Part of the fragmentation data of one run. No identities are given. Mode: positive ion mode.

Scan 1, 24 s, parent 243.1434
239.153	58
232.141	45
216.117	20
215.112	100
185.100	36
175.120	24
173.091	67
172.107	25
169.135	24
127.086	63
116.072	50
115.087	30
112.088	30
110.071	59

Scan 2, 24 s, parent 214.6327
175.119	100
151.940	26
149.941	23
142.094	31
133.929	28
131.929	69
130.099	29
127.086	24
124.964	20
116.071	38
115.090	23
114.057	15
112.092	14
97.075	16

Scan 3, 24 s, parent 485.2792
485.281	100
468.262	12
428.258	15
411.239	11
410.268	14
393.227	15
371.209	10
255.150	16
242.119	10
232.136	9
215.106	17
190.118	13
155.081	71
127.087	19

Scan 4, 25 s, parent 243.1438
239.150	79
232.142	40
215.112	100
185.102	30
175.115	21
173.091	78
172.106	21
169.135	24
128.074	16
127.087	41
116.070	51
115.086	31
112.088	36
110.072	37

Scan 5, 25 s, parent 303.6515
266.134	26
235.117	44
227.137	25
227.104	28
226.110	23
208.111	33
181.094	59
180.112	29
173.084	30
166.059	27
159.086	100
155.093	34
116.071	84
110.071	68

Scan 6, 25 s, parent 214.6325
185.107	21
175.118	43
169.136	20
151.938	18
149.939	71
141.004	20
133.931	45
131.931	100
130.100	47
116.069	34
115.087	17
114.100	30
110.072	20
100.079	24

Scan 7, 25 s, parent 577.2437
316.148	24
288.158	22
262.121	25
244.091	56
229.117	37
227.072	50
226.085	11
217.079	100
215.121	11
201.127	16
189.084	19
187.104	11
182.050	16
133.060	30

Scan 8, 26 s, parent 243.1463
239.177	16
239.149	46
232.142	22
215.150	18
215.111	100
185.104	22
173.093	48
172.104	17
169.136	25
127.084	31
116.069	46
115.085	36
112.088	28
110.071	25

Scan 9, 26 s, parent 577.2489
344.151	17
328.120	14
317.159	14
316.157	38
270.142	23
263.084	15
246.094	14
245.087	18
244.092	28
229.112	25
227.064	20
217.105	32
217.082	100
133.061	19

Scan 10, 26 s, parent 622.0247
622.024	100
540.050	8
540.008	19
508.998	4
477.999	7
476.001	6
455.776	4
450.514	4
449.374	5
415.964	5
407.243	4
393.969	7
220.071	4
180.037	4

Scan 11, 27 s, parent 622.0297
622.027	100
558.028	4
539.999	16
520.748	3
479.159	3
477.999	6
456.002	4
424.145	3
352.766	3
334.056	3
314.862	3
308.936	3
287.949	5
177.035	3

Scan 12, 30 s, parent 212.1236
180.988	7
156.078	54
149.937	26
132.932	7
131.929	95
129.935	20
127.085	7
116.068	9
112.969	8
111.081	7
110.070	100
109.058	9
100.076	12
95.061	7

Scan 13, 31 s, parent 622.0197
622.028	100
559.021	3
558.016	5
540.084	3
540.012	12
506.469	2
477.977	5
475.995	3
455.997	4
432.949	3
396.418	3
338.139	2
325.155	3
286.050	2

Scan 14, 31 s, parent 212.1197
166.060	7
157.079	11
156.078	60
152.007	7
149.939	10
146.970	9
131.931	37
129.933	11
116.071	7
110.071	100
97.975	6
97.101	7
95.063	17
95.046	8

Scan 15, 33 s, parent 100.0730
95.960	100

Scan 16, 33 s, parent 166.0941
121.084	5
120.081	59
107.052	2
105.045	3
104.057	11
103.054	100
102.046	4
95.048	4

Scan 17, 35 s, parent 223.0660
209.014	36
208.042	8
207.027	10
190.997	29
151.017	8
142.065	6
141.956	15
131.971	7
126.968	6
120.081	9
115.980	7
113.963	47
97.968	100
96.939	6

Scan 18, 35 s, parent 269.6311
253.093	6
206.154	6
180.917	6
168.917	6
156.078	12
138.059	6
136.071	6
129.101	9
127.084	12
120.065	7
112.086	8
110.070	100
102.068	6
98.060	6

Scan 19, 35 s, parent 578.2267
362.153	11
316.145	16
288.151	13
270.150	9
263.090	13
262.119	8
245.075	40
230.121	11
229.119	17
217.080	100
199.077	8
189.086	29
187.114	20
171.074	9

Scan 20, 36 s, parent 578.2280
316.153	29
288.152	13
270.142	12
264.092	14
263.089	31
245.096	13
245.072	25
229.114	15
227.070	12
218.088	15
217.081	100
215.096	15
189.084	27
187.117	16

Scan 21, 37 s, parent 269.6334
253.092	9
234.131	10
193.943	6
188.880	8
181.107	7
178.138	8
175.129	6
166.064	7
156.076	14
138.063	14
127.089	17
110.072	100
101.109	6
95.086	7

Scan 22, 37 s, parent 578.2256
332.126	8
316.148	35
270.162	14
264.992	8
263.085	9
245.075	37
244.905	8
229.118	20
217.083	100
201.134	14
189.084	19
171.077	15
152.083	8
102.055	14

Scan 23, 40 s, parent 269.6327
253.097	9
251.144	6
234.125	11
223.149	10
183.151	6
178.133	5
166.062	28
156.074	5
138.066	9
136.062	5
127.087	20
111.075	5
110.072	100
95.059	5

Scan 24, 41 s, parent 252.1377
204.125	9
195.112	23
178.933	9
176.118	9
164.092	9
162.109	15
133.971	9
125.072	17
115.981	10
115.958	78
111.074	15
110.072	100
98.059	20
96.082	11

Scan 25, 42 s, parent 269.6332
253.093	11
251.151	10
234.125	11
223.155	13
178.134	6
166.061	23
156.075	6
138.066	4
136.085	4
134.051	3
127.088	13
116.034	3
111.074	8
110.071	100

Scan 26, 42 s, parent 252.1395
235.122	10
231.122	14
212.966	7
208.958	8
206.931	7
195.113	23
152.969	8
138.962	11
133.970	17
132.956	8
126.085	7
123.050	7
115.959	44
110.073	100

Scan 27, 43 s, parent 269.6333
253.095	12
251.151	10
234.128	4
223.155	13
178.136	5
166.061	22
161.104	4
156.079	7
155.080	4
138.067	6
134.047	4
127.086	18
111.075	4
110.072	100

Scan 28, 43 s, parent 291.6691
232.143	15
206.993	20
193.894	14
181.956	19
173.095	19
169.135	22
166.101	19
155.972	14
151.005	14
140.093	17
133.973	25
116.072	18
115.962	100
113.968	29

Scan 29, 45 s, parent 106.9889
103.955	2
103.016	24
101.019	5
99.948	23
98.009	4
97.953	3
97.934	4
96.999	9
96.009	100
95.956	9
95.015	5

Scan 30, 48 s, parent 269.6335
253.096	7
251.149	13
235.122	4
234.122	10
223.158	9
183.146	5
181.111	4
178.136	4
167.061	6
166.062	27
138.061	6
127.086	11
111.075	4
110.072	100

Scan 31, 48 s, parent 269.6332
253.089	7
251.151	20
234.122	9
223.159	13
178.134	7
167.062	5
166.062	16
156.077	7
155.079	5
138.065	7
134.042	9
127.085	28
111.072	6
110.072	100

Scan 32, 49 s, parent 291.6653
262.118	17
243.023	15
239.154	32
227.959	27
185.102	17
155.086	22
133.967	47
127.085	29
117.963	16
116.983	15
116.064	16
115.959	100
112.087	27
95.078	16

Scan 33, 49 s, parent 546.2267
468.083	11
388.949	11
333.201	10
333.171	15
333.143	13
332.145	100
314.132	12
286.168	11
236.093	11
235.093	54
187.107	56
185.090	98
157.095	47
148.061	10

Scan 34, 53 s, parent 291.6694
239.178	20
239.153	21
207.984	16
196.940	20
185.099	14
181.099	16
133.969	38
127.089	22
117.959	16
116.084	17
116.069	19
115.957	100
115.091	19
112.084	23

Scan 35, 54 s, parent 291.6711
252.968	24
251.968	24
239.155	100
173.089	82
173.015	25
169.116	42
166.952	24
155.080	24
154.097	34
148.983	33
133.968	30
127.087	69
116.069	58
115.961	99

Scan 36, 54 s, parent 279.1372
220.867	7
216.911	7
211.943	6
190.871	7
180.906	5
170.912	7
158.878	5
149.023	12
147.045	5
137.079	13
136.075	100
119.049	41
116.070	28
113.962	7

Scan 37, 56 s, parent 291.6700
239.148	74
213.859	16
197.125	14
186.114	16
173.089	61
169.131	17
155.082	15
133.974	27
127.087	87
116.070	14
115.959	100
113.964	15
113.071	16
112.088	16

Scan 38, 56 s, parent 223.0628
210.011	12
209.015	30
208.029	13
207.029	19
191.000	35
178.966	12
164.987	13
126.968	18
118.941	16
116.969	18
113.965	15
97.969	100
96.940	12
95.979	13

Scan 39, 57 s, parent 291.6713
256.185	42
239.154	94
215.112	29
209.959	26
197.105	29
185.098	42
173.091	84
157.110	41
152.078	27
128.091	25
127.090	100
115.962	87
115.086	22
112.090	24

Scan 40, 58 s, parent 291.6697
256.173	27
239.151	57
197.098	28
173.097	60
169.133	21
155.077	18
134.975	15
133.971	43
128.082	18
127.086	100
116.072	16
115.959	85
115.091	18
113.066	16

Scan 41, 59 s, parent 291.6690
263.173	20
253.126	17
245.969	16
240.148	22
239.154	62
197.129	19
173.093	48
169.108	25
133.974	18
129.120	17
127.088	99
116.073	57
115.959	100
112.085	63

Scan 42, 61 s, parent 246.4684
224.925	7
217.899	7
216.924	7
207.121	15
206.909	8
180.904	9
178.915	6
172.922	7
162.102	11
153.065	9
144.914	7
134.077	6
110.071	100
95.061	8

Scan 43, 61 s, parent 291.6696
285.201	23
256.185	26
239.152	100
208.990	20
197.103	20
173.091	59
169.146	20
169.107	32
155.081	22
127.088	94
116.074	36
115.957	60
112.085	29
98.061	30

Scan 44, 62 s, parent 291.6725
256.168	18
240.161	19
239.153	76
209.954	15
208.980	15
197.130	16
180.081	17
174.092	23
173.092	65
169.135	15
133.968	15
127.087	100
115.960	59
112.088	20

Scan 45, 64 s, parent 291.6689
256.175	21
242.122	19
239.148	45
197.098	28
173.092	64
169.132	42
169.105	37
155.081	36
154.099	19
127.086	100
116.074	21
115.965	37
112.086	50
97.073	30

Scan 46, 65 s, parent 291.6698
256.173	32
249.135	21
244.946	24
239.150	100
194.133	19
173.089	33
169.132	33
155.082	28
152.077	23
133.970	36
127.085	46
116.069	69
115.959	75
112.087	27

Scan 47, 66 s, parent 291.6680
256.166	20
239.148	72
225.093	17
197.130	40
173.091	100
169.134	26
133.971	61
128.086	19
127.085	99
116.071	30
115.959	88
113.962	21
112.086	32
95.059	15

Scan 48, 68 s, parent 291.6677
224.166	18
197.114	30
173.089	24
169.106	53
154.101	21
146.971	18
127.088	22
116.069	53
115.961	100
114.963	24
113.968	21
112.089	28
100.947	18
100.077	18

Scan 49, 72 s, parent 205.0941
187.056	7
170.059	8
159.086	8
151.074	8
146.060	25
144.080	15
143.071	43
132.080	21
131.065	10
130.064	8
120.048	8
118.065	100
117.057	18
115.052	32

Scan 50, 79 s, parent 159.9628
150.968	6
134.078	9
133.055	8
117.948	6
117.060	8
116.978	24
116.077	9
116.050	100
115.053	9
109.970	9
106.992	18
106.062	35
105.030	10
97.967	17

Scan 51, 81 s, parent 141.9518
136.954	11
131.962	8
128.936	7
126.965	8
121.966	9
118.945	24
113.964	41
104.012	8
103.033	7
100.931	19
99.946	6
98.982	12
97.969	100
95.974	7

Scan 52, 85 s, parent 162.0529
162.052	69
158.980	8
152.963	9
152.902	8
138.989	13
134.060	11
133.050	16
118.943	10
117.054	18
116.048	100
107.052	11
106.068	27
105.046	8
104.940	8

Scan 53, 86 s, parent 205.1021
170.061	8
159.088	6
146.058	24
144.078	20
143.072	70
142.065	15
141.061	8
132.082	20
130.065	18
119.069	9
118.065	100
117.060	10
116.058	10
115.054	37

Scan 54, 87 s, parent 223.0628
209.014	18
207.037	6
191.997	10
191.001	29
164.981	6
131.973	7
127.979	5
126.965	8
121.065	6
118.944	9
117.983	6
116.971	10
113.963	19
97.969	100

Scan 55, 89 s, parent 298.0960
283.031	17
266.999	10
265.035	9
207.032	7
178.918	7
176.104	7
137.066	7
136.061	100
135.969	13
129.095	7
125.977	11
115.961	7
110.067	8
95.085	8

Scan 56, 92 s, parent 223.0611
210.013	5
209.011	14
207.033	9
191.005	16
127.976	6
126.969	8
117.982	6
116.978	6
113.962	34
103.051	5
100.932	5
97.969	100
96.938	5
95.973	6

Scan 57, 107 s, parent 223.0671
210.010	7
209.010	27
207.033	11
193.001	6
190.997	24
159.971	6
131.971	8
127.980	6
126.970	6
118.941	9
115.990	5
113.963	25
97.969	100
96.973	5

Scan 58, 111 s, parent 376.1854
299.840	11
290.916	12
279.134	21
233.129	63
164.067	9
156.100	13
151.975	13
136.076	100
133.994	10
131.928	14
122.069	10
116.069	41
115.959	37
102.058	10

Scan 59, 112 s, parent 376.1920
355.194	15
337.196	12
270.007	12
260.155	18
233.131	55
152.021	10
137.074	15
136.074	100
131.934	10
117.076	15
116.088	16
116.068	42
115.962	11
113.063	16

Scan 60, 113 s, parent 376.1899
343.258	10
337.182	14
278.848	10
234.166	8
233.127	27
160.991	13
155.014	9
137.078	14
136.075	100
131.932	10
129.107	13
116.069	86
113.964	11
95.086	10

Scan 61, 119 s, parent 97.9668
96.005	87
95.953	100

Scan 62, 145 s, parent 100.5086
95.955	100

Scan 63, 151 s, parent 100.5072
98.985	100
97.950	76

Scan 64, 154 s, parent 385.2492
287.187	10
286.180	26
238.840	8
228.843	10
215.884	8
211.144	29
210.845	11
197.130	15
190.124	9
189.123	36
184.149	15
183.150	100
169.141	24
121.062	8

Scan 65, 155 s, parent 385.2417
356.355	8
344.263	7
286.185	45
267.067	7
223.063	10
211.167	11
211.142	33
197.125	9
189.122	34
184.182	8
184.152	8
183.148	100
169.133	31
97.969	11

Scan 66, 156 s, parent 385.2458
286.173	40
228.840	9
211.154	17
197.126	18
189.120	14
184.150	20
183.150	100
169.137	27
158.974	12
155.084	12
141.958	14
127.090	13
113.969	9
97.973	17

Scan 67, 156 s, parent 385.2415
287.218	9
286.172	25
239.098	11
216.865	10
211.147	41
197.121	12
189.130	17
184.152	34
183.149	100
169.133	22
146.988	8
141.956	12
113.970	9
106.052	11

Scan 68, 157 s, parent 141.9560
136.952	6
131.962	11
128.938	11
126.945	6
118.942	54
117.955	7
116.969	8
114.968	10
113.963	59
100.934	21
98.985	12
97.969	100
96.976	8
95.973	7

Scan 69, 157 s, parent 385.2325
304.849	10
296.816	7
287.181	7
286.179	18
246.861	7
223.064	10
211.139	16
197.130	9
189.123	10
184.157	14
183.148	100
170.138	7
169.135	9
115.956	12

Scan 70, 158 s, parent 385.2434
339.847	7
337.811	7
299.060	10
286.174	17
246.851	7
212.145	11
211.144	30
189.122	20
184.150	13
183.148	100
169.134	17
141.109	7
126.056	7
120.091	8

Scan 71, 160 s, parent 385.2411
286.172	39
273.790	10
246.871	9
228.840	10
211.147	27
197.133	28
190.122	12
189.123	50
184.154	21
183.147	100
169.133	12
141.962	11
113.957	14
97.973	10

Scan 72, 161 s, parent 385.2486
337.189	10
286.188	24
228.845	13
212.152	10
211.148	37
198.128	11
197.123	12
189.126	23
185.168	10
184.152	16
183.147	100
169.133	27
126.057	15
112.092	10

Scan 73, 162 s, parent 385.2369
287.184	8
286.179	22
258.818	8
235.122	8
225.883	8
211.149	11
201.872	8
197.132	13
189.124	8
184.149	11
183.150	100
169.136	8
141.961	10
113.077	12

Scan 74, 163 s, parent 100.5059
98.984	100

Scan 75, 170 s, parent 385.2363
298.909	5
287.177	8
286.212	8
286.176	23
211.143	25
197.127	11
189.125	18
184.156	6
183.149	100
169.135	17
142.087	5
115.956	6
98.061	7
97.965	5

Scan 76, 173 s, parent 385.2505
307.761	6
287.175	6
286.176	38
245.167	5
220.869	5
211.143	30
197.124	14
189.123	46
184.150	19
183.149	100
169.136	22
129.096	5
98.060	7
97.972	11

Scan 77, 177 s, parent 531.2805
272.133	19
271.155	12
263.097	14
262.135	20
262.101	100
255.128	13
245.073	59
244.104	20
228.049	32
214.116	17
203.068	27
171.114	53
157.097	15
148.062	24

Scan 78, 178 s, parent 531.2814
414.396	20
272.141	19
271.146	32
262.104	59
246.090	24
245.073	65
242.180	26
228.052	45
225.163	20
214.133	24
214.115	19
203.064	100
171.112	62
148.061	30

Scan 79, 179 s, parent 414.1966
383.197	30
343.155	26
269.167	23
244.101	20
229.119	21
217.083	77
189.088	25
187.107	40
173.055	18
171.074	40
169.099	23
156.077	100
110.072	35
102.061	24

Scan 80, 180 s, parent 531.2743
272.126	32
270.177	28
262.104	100
245.077	77
244.087	31
228.052	60
214.119	21
203.067	26
185.057	26
171.111	72
157.095	24
148.061	21
143.116	21
129.100	21

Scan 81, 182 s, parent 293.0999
220.928	4
212.009	5
209.084	5
208.984	11
206.978	4
156.991	5
142.040	5
140.971	4
136.981	6
133.971	18
117.958	16
116.072	4
115.960	100
110.069	8

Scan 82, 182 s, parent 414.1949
383.202	17
344.156	11
343.156	26
269.160	32
244.093	21
229.117	20
217.080	58
189.087	65
187.105	19
171.077	36
156.078	100
145.098	13
129.066	19
110.071	38

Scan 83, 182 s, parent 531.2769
400.172	15
344.145	19
272.123	23
270.175	24
262.102	100
245.079	81
244.090	21
228.049	47
203.067	26
185.057	23
171.113	60
157.095	26
148.058	24
143.118	16

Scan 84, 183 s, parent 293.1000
241.024	9
230.140	8
208.993	11
185.047	7
169.974	9
158.995	7
133.967	22
117.959	23
116.966	14
115.959	100
115.089	7
113.983	8
113.961	8
110.070	10

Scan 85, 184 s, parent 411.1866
405.199	26
378.826	16
378.171	22
345.836	19
343.167	26
306.164	23
269.162	22
217.086	100
213.131	23
189.085	87
171.076	62
156.075	66
125.072	16
110.070	18

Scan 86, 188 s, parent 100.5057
98.987	100
98.964	56
95.953	82

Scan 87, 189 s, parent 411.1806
388.855	13
379.684	11
378.907	11
378.829	22
378.207	10
378.159	100
373.998	13
346.172	17
340.698	9
326.892	10
280.145	13
239.135	10
213.118	16
156.078	19

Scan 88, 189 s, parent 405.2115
365.075	8
325.155	7
291.113	7
279.082	8
246.729	8
240.132	10
192.108	8
166.089	11
139.082	15
130.108	9
129.104	100
120.079	14
110.073	22
101.113	7

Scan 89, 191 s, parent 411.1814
411.178	11
379.127	10
378.840	17
378.160	100
372.863	13
346.178	9
345.840	19
343.344	10
342.346	9
278.173	16
213.119	21
212.099	18
183.147	10
156.078	32

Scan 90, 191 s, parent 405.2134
382.258	9
375.203	10
318.794	11
299.114	8
294.172	13
261.069	9
223.104	14
195.112	14
166.104	10
129.102	100
120.081	21
119.064	11
112.082	9
110.072	20

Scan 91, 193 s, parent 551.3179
533.329	9
533.296	10
339.200	32
326.207	12
322.212	10
322.177	25
321.191	11
224.990	10
214.126	12
213.122	100
209.092	13
208.107	27
181.095	9
180.109	10

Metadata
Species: Penicillium solitum
MS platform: compact
Preparation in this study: Cultures grown on Cheese Curd Agar, extracted with acetonitrile, analysed by LC-MS/MS on a Bruker compact instrument.
Study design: Wild type and laeA regulator mutant Penicillium solitum were grown on cheese curd agar and extracted with acetonitrile. The design compares the secondary metabolite profiles of the mutant with wild type, with an uninoculated agar control.
Genotype: wild type
Extract: acetonitrile
Medium: Cheese Curd Agar
Method: LC-MS/MS, Bruker compact
Study: 20200304 WT laeA P.solitum extracts
